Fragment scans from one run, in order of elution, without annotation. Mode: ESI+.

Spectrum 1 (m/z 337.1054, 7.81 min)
98.9916/13;118.9186/10;134.0583/15;227.0819/10;229.0874/11;232.9306/13;251.1527/14;268.9432/9;285.1433/11;295.8939/9;296.2342/12;303.0859/9;308.9058/19;309.9025/9;310.8887/13;318.9087/11;335.3092/12;337.1060/100

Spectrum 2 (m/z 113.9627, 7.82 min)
90.9475/79;110.5136/100

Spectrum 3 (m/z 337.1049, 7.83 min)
118.9222/20;136.9260/8;165.1670/11;173.9457/9;193.1557/7;211.9961/9;217.9984/8;237.0028/7;257.0798/8;258.8915/8;260.1042/8;262.9163/9;272.8978/8;290.9022/14;298.9124/7;304.8889/7;333.9259/10;337.1092/100

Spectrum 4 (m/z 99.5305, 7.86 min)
79.0003/44;87.0043/100;97.0279/36

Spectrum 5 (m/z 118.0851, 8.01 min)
105.5224/16;118.0838/100

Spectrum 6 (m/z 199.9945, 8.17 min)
117.9541/18;135.9639/21;136.1321/27;157.9985/31;158.9648/36;164.0206/38;172.1341/39;175.9699/33;176.9786/100;183.1434/25;191.0552/21;193.9836/23;194.9906/21;199.9970/95

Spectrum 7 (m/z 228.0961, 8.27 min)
81.0682/46;90.9748/51;93.0681/17;129.8972/17;146.0247/41;157.0351/19;158.0290/19;159.0431/21;160.0307/100;175.0358/94;176.0506/19;177.7963/23;186.0654/24;187.0377/66;187.0693/37;188.0355/19;196.0713/39;201.0537/19

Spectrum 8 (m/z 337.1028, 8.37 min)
105.0365/13;120.0880/12;137.1343/9;190.9106/9;225.0866/6;255.9924/9;269.8934/7;271.1637/8;294.9160/10;300.8722/16;306.0573/10;308.8254/11;308.9082/15;309.9040/10;311.0969/9;311.8962/8;330.9270/7;337.1028/100

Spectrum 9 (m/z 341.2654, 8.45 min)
101.0630/7;163.0768/10;174.9472/5;229.0793/8;259.0969/9;276.9328/5;293.9361/8;298.9004/12;300.8932/6;301.3463/4;305.1348/11;311.2400/6;323.2898/7;333.3954/6;334.3797/7;337.9055/9;339.0157/12;341.2640/100

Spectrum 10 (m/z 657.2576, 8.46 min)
441.1878/10;443.1974/5;453.1657/5;467.1614/5;468.1879/9;469.1813/5;470.1822/7;481.1631/7;496.1729/8;569.1835/6;569.2363/14;570.2357/12;597.2354/59;598.2445/32;599.2313/15;629.2592/6;654.2888/12;657.2539/100

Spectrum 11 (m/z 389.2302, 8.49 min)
105.0332/9;183.0330/10;240.9994/9;258.0555/9;269.9056/12;275.1528/14;309.8984/8;319.8580/13;323.0932/16;324.0812/11;329.8637/10;333.3426/11;343.9692/10;359.8789/8;362.1641/12;367.0829/9;368.8710/11;389.2325/100

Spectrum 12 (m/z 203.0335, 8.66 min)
91.0531/10;114.9691/9;147.0438/9;159.0418/10;160.0407/9;163.0866/5;175.0397/8;177.0545/8;178.8058/6;178.9713/5;181.0312/7;184.0565/9;185.1319/8;192.0359/6;197.0001/5;203.0311/100

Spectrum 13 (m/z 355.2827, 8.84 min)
79.0527/12;97.0991/15;123.1150/33;149.1324/11;192.9615/15;196.9718/10;213.0536/13;257.8707/15;269.8832/12;288.9299/16;308.8955/11;313.2285/10;326.1675/12;331.3056/18;337.2138/13;337.2620/16;339.9240/10;355.2793/100

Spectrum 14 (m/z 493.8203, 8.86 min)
250.1601/4;269.1017/2;297.7015/2;310.1953/3;314.1877/3;315.1907/2;316.1822/2;330.1917/2;338.2246/2;350.2200/3;366.7415/3;377.2632/2;428.2712/2;477.2387/2;479.8289/3;480.3296/2;485.3173/2;493.8196/100

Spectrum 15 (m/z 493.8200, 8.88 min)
125.0966/5;140.9575/6;173.7990/6;243.1462/7;250.1784/5;290.8856/5;315.1869/6;318.2058/6;372.2404/8;409.3481/7;410.8004/6;422.0720/9;423.2321/6;423.2809/10;423.7763/6;447.3052/7;480.3346/6;493.8213/100

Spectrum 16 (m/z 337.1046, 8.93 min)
115.0346/6;201.0024/9;201.9532/7;225.0407/6;227.0551/6;240.9252/7;245.0532/7;272.8829/7;290.8974/8;296.9094/6;300.8877/10;303.2132/7;317.1747/11;323.8888/6;325.1816/7;332.9140/7;335.1773/13;337.1037/100

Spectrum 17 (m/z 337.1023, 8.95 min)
119.0835/6;154.9955/6;187.0073/8;200.9402/7;203.0206/9;231.0377/7;239.0650/6;239.0920/6;269.0807/6;285.1768/6;289.7793/9;291.9005/7;303.1827/11;304.1732/7;308.0344/8;326.3453/6;335.1527/10;337.1026/100

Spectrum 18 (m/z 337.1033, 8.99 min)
81.0661/4;107.9643/6;109.1019/4;218.8981/8;223.0491/6;229.2191/6;245.1141/4;255.0477/5;274.9450/5;275.8928/6;284.0379/6;290.8964/7;292.8390/8;311.8801/4;311.9068/10;319.6792/6;320.8813/8;337.1060/100

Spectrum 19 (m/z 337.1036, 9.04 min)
153.0630/10;227.0777/5;260.9100/8;264.8695/11;271.0820/9;292.8418/10;294.9089/10;295.8803/11;295.9637/9;296.8662/7;297.0630/8;299.9219/7;303.9459/8;309.9138/9;312.9231/4;313.9338/8;326.9056/15;337.0994/100

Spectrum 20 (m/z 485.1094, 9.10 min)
183.0385/64;214.9205/67;227.0376/88;259.0939/62;285.2149/64;301.0682/98;310.9133/100;319.1790/64;324.8466/71;345.0311/67;360.1292/67;377.8815/76;397.4296/74;403.8701/76;413.3538/64;443.1180/62;482.8947/67;483.2019/79

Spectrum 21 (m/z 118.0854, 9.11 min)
96.9927/8;118.0845/100

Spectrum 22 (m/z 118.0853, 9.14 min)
100.1062/7;118.0855/100

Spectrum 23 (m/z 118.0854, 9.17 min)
75.0535/6;118.0844/100

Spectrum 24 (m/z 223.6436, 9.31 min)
109.1013/18;112.0251/15;112.9894/15;117.9768/10;130.9986/10;143.0067/18;143.9615/12;149.0076/9;158.9677/9;162.0042/11;194.1233/15;199.9980/32;200.9766/11;203.0971/16;203.1302/19;212.1357/100;221.1422/14;222.1209/14

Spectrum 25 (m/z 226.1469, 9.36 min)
86.9733/13;90.9746/11;109.0985/12;131.0001/35;137.0170/8;149.0116/46;167.0193/16;178.9873/9;184.8819/8;187.0380/7;193.9498/8;199.1730/13;201.0562/16;203.1326/33;204.0577/14;212.1358/100;213.0571/11;213.1447/30

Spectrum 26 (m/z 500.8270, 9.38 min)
236.0276/2;247.1359/2;255.1654/2;259.1421/2;261.1534/2;275.1511/2;297.6844/3;317.2054/3;318.9240/2;322.2031/2;322.7027/2;366.8473/2;415.1744/2;451.5320/2;452.1027/3;486.8283/3;487.8257/5;500.8275/100

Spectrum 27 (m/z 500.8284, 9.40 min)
167.0220/1;194.0783/1;218.1132/1;302.6919/1;317.2052/3;317.7104/1;319.1767/1;336.1966/1;345.7432/1;373.7434/2;387.2527/1;396.2681/1;430.2807/1;435.2281/1;486.8312/2;487.3311/1;498.2774/1;500.8276/100

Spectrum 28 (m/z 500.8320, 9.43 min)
86.0888/5;201.1051/6;259.0970/5;283.1579/7;288.8972/5;303.2047/5;317.2151/6;332.2890/5;335.9592/5;336.7199/5;355.8782/5;406.7623/5;430.2923/6;446.6502/5;455.6675/6;477.3350/5;487.3271/5;500.8281/100

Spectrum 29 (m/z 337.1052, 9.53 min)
107.0807/7;197.0341/10;238.0666/8;252.9016/6;259.0967/8;270.8984/6;274.8235/7;298.9147/14;303.8613/9;305.8794/8;308.9086/6;312.9146/10;314.9491/11;316.9108/10;317.2010/6;320.9817/10;328.8866/8;337.1071/100

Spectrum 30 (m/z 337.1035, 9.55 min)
90.9745/13;152.9922/16;167.0267/11;172.9955/6;179.1454/10;182.9890/11;185.0064/7;196.0716/14;207.1361/12;278.0683/9;280.1118/8;293.0331/8;300.8804/10;310.8403/9;313.8870/9;333.0728/11;333.1443/9;337.1014/100

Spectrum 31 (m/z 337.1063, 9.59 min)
95.0874/13;99.9881/11;137.1327/14;189.0062/12;191.0571/11;198.9865/11;203.0753/13;212.9173/13;214.8713/10;216.0922/11;259.0951/11;259.8880/10;291.9152/11;308.8963/13;310.2032/10;315.1111/10;321.2341/13;337.1035/100

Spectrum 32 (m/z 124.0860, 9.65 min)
84.9587/6;109.0283/5;124.0851/100

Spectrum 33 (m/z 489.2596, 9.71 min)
152.9570/11;156.9993/12;185.0229/19;194.9731/11;196.9854/17;262.2391/14;312.8466/13;330.8816/12;337.1281/12;348.8636/10;372.8060/10;390.3506/14;396.8396/11;419.8888/12;421.8228/12;422.7999/11;440.9661/10;489.2627/100

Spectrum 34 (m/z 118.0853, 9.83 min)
97.0060/5;107.0169/7;115.0542/8;118.0838/100

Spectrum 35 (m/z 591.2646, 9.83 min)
276.9424/2;316.9534/3;401.1821/3;431.1701/3;445.2495/5;471.2244/3;472.2254/6;473.2463/4;487.2487/13;489.2293/3;496.8058/3;505.2240/2;527.2851/3;531.2358/5;532.2495/7;537.0813/3;572.3450/3;591.2643/100

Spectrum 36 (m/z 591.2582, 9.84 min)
446.2004/5;446.2487/5;460.2291/5;461.2322/7;462.2308/7;473.2299/8;474.2287/6;475.2479/5;487.2536/10;488.2512/5;491.2425/5;492.2527/5;505.2217/8;532.2471/5;533.2496/11;534.2621/5;564.2436/6;591.2592/100

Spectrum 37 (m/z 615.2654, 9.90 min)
230.0902/4;306.1076/4;360.0242/4;430.1866/4;487.2363/4;502.6700/4;510.2128/4;524.2158/5;527.2252/5;539.1871/5;539.2400/100;540.2484/24;571.2000/5;583.2359/5;593.2754/13;613.3234/5;613.3636/4;615.2595/39

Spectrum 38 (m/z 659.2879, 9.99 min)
121.0331/13;135.1059/16;241.2180/20;319.0577/15;320.0311/14;320.8730/13;337.0980/19;418.3173/12;426.7711/12;444.1223/14;480.3060/15;537.7676/12;550.7617/13;597.0155/13;639.3102/15;656.4177/21;657.3690/16;659.2880/100

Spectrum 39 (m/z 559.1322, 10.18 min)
87.0426/5;225.0379/7;284.0363/5;299.0625/5;323.9698/4;340.8234/5;344.8286/4;345.1451/5;371.1017/4;373.1065/8;374.8143/7;420.3369/5;460.7963/6;491.7297/5;498.7754/7;522.8893/5;540.9106/5;559.1322/100

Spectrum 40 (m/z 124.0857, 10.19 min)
83.0581/3;84.9570/3;116.9717/3;124.0849/100

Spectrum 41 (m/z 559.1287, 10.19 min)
99.9824/2;176.0794/2;251.1960/3;286.8974/3;299.0714/2;301.0568/4;355.0731/3;373.0944/5;374.1016/3;442.8344/2;446.7223/2;451.1579/2;478.2204/3;514.9980/4;515.1560/3;539.2162/3;557.3461/3;559.1298/100

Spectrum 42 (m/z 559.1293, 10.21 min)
112.0241/5;207.0307/8;224.2014/6;225.1554/5;259.0922/6;330.9037/6;336.8123/6;361.0439/8;373.0945/7;381.1560/10;391.1853/11;418.0611/6;439.2392/6;490.8426/6;494.7580/7;516.2288/6;522.3758/5;559.1292/100

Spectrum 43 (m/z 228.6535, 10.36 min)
91.9548/27;111.1163/24;159.0460/32;163.9455/23;163.9651/39;163.9884/49;168.0579/42;175.0376/100;183.9809/21;184.0927/28;187.0451/95;187.0725/24;193.0822/35;201.0478/25;201.0940/53;208.0615/29;214.0593/19;215.0665/20

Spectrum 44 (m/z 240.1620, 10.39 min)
81.0677/8;83.0834/13;112.9903/6;123.1257/9;125.1301/8;130.9997/61;137.1306/11;149.0119/47;150.0126/9;163.0773/6;167.0203/34;175.1618/6;185.0345/6;208.1394/11;214.2476/8;217.1445/60;217.2534/8;226.1495/100

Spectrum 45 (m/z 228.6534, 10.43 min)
108.0391/19;119.0500/20;143.0813/23;159.0552/22;163.9603/20;167.0161/19;173.0620/50;175.0374/100;181.0318/20;183.0817/34;186.0668/18;186.9491/18;187.0363/60;187.0751/23;189.0538/18;201.0452/20;213.0528/28;214.0656/26

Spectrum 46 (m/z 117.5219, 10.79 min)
94.9407/100

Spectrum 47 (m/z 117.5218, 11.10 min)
85.0409/100;94.9427/39;112.9514/50

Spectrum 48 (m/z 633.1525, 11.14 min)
125.0604/5;137.1024/6;220.0342/6;223.0643/7;251.0636/4;259.1611/4;279.2236/5;301.0552/5;301.1424/4;305.0168/5;351.2350/7;372.8133/4;373.0922/9;502.6722/6;541.7583/6;542.7533/5;551.6810/5;633.1511/100

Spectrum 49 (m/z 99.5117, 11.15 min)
88.0032/67;92.9436/48;97.0082/100

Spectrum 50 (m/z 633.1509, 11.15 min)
91.0578/5;145.0021/4;156.0914/5;187.9296/5;217.0082/4;220.9285/4;231.9269/4;232.1638/6;359.0694/4;372.1173/5;373.0777/4;374.1013/4;397.3845/6;422.2224/5;481.6680/4;565.9721/6;568.7542/6;633.1506/100

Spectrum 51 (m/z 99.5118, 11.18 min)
88.0022/86;90.0531/26;97.0081/100;97.0277/35;97.0471/19

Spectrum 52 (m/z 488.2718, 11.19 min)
145.0512/7;165.9759/6;175.0052/6;185.0055/7;192.0016/6;219.0176/9;240.9211/8;279.1257/6;317.1750/32;318.1849/8;335.1838/26;335.2549/7;336.1948/9;349.1695/20;353.2064/8;358.1683/6;439.8861/7;488.2724/100

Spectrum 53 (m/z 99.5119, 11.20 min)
92.9484/24;97.0085/100;97.0326/23;98.0045/58

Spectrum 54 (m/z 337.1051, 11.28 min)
80.9456/11;109.0992/7;156.0082/7;190.9143/9;216.9179/7;222.9676/13;228.0621/9;229.0582/7;254.0842/5;257.1314/10;266.8184/8;270.8694/7;277.8462/8;290.8820/11;298.8934/10;308.8488/8;335.1414/9;337.1024/100

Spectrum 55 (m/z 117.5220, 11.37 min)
116.0292/35;116.9692/100;117.9534/20;117.9761/15

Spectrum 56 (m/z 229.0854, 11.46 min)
121.9736/8;147.0452/4;158.1017/6;159.0444/11;161.0538/5;163.0316/9;168.0550/7;169.0643/6;172.0539/5;175.0404/31;181.9793/5;183.0385/8;188.0399/4;193.0812/5;201.0435/7;212.9241/5;213.0524/10;229.0826/100

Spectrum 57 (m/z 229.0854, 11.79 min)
119.9746/8;131.0403/4;145.9553/8;161.0029/6;163.9675/10;171.0437/5;173.0943/4;175.0392/12;175.1473/5;181.9741/4;186.0616/5;186.9793/3;187.0415/6;199.0439/6;211.1222/3;213.0606/6;214.0617/7;229.0832/100

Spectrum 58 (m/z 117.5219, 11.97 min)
76.9316/50;94.9403/100;100.0427/35;105.0205/69

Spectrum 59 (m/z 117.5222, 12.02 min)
76.9316/100;98.9804/59;111.9541/57;114.9546/43

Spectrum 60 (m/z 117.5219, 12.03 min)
74.9285/100;112.9503/90

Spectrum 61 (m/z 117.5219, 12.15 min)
76.9324/100

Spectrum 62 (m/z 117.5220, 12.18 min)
76.9317/95;92.9450/100;112.9535/82;115.9636/100

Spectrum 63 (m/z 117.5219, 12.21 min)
74.9412/70;85.0075/100;95.9426/73

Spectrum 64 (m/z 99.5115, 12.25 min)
82.0604/12;88.0210/12;89.0042/11;97.0086/100;97.1044/12

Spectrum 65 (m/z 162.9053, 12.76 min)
74.9366/15;76.9514/20;83.0575/21;117.9778/29;122.0823/20;138.9885/23;147.0938/21;148.0838/27;162.9048/100

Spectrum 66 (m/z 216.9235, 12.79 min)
80.9460/100;90.9752/64;98.9181/21;129.0635/20;133.9315/29;135.9255/25;151.9379/33;158.9630/23;169.9991/25;174.9561/51;176.0740/24;177.1058/23;178.9571/21;190.0940/18;192.9627/18;194.9653/31;214.0478/18;215.1332/22

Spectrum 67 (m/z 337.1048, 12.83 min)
90.9740/9;151.0573/7;199.0110/10;219.1410/15;290.8904/5;299.1089/12;303.3080/10;308.8980/12;337.1053/100

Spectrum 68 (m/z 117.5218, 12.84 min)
76.9337/61;92.9499/57;94.9426/100;104.9373/35

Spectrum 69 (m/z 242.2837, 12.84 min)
90.9766/16;97.0642/10;125.1025/6;189.0313/8;190.0662/16;201.9742/6;202.1307/16;212.0782/10;226.2270/11;242.2873/100

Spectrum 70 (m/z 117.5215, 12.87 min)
116.8616/20;116.9696/100;117.0683/23;117.9564/70

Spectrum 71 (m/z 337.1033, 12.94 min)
80.9524/15;82.9397/14;90.9745/12;91.0558/8;113.1392/23;123.0875/8;125.0705/12;157.0718/7;179.1028/11;204.8898/13;212.0504/8;223.1231/8;288.8857/13;294.0781/13;296.0772/14;299.0212/10;337.1008/100

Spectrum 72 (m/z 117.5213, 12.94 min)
76.9338/29;94.9429/100

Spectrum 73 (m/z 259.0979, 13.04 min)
90.9766/100;160.0738/23;167.0914/23;173.0591/24;173.9112/23;174.0548/23;190.9009/20;193.9019/28;202.0264/36;217.0689/29;227.0659/42;229.0489/54;230.0503/30;238.8731/29;240.0907/30;241.0838/31;243.0730/29;245.0694/22

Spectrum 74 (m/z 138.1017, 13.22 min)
80.9459/14;110.0686/7;111.0176/21;116.9732/17;138.0993/100

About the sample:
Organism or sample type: Citrus sinensis
Mass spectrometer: maXis 4G
Preparation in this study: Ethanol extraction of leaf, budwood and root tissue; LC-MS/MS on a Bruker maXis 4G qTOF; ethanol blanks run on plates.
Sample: disease rating: 4.5; setting: orchard grove; extract: ethanol; strain: Ruby Red scion; material: Budwood; genotype: rootstock 897 (Cleo x Flying Dragon Trifoliate); health: Sick
Title: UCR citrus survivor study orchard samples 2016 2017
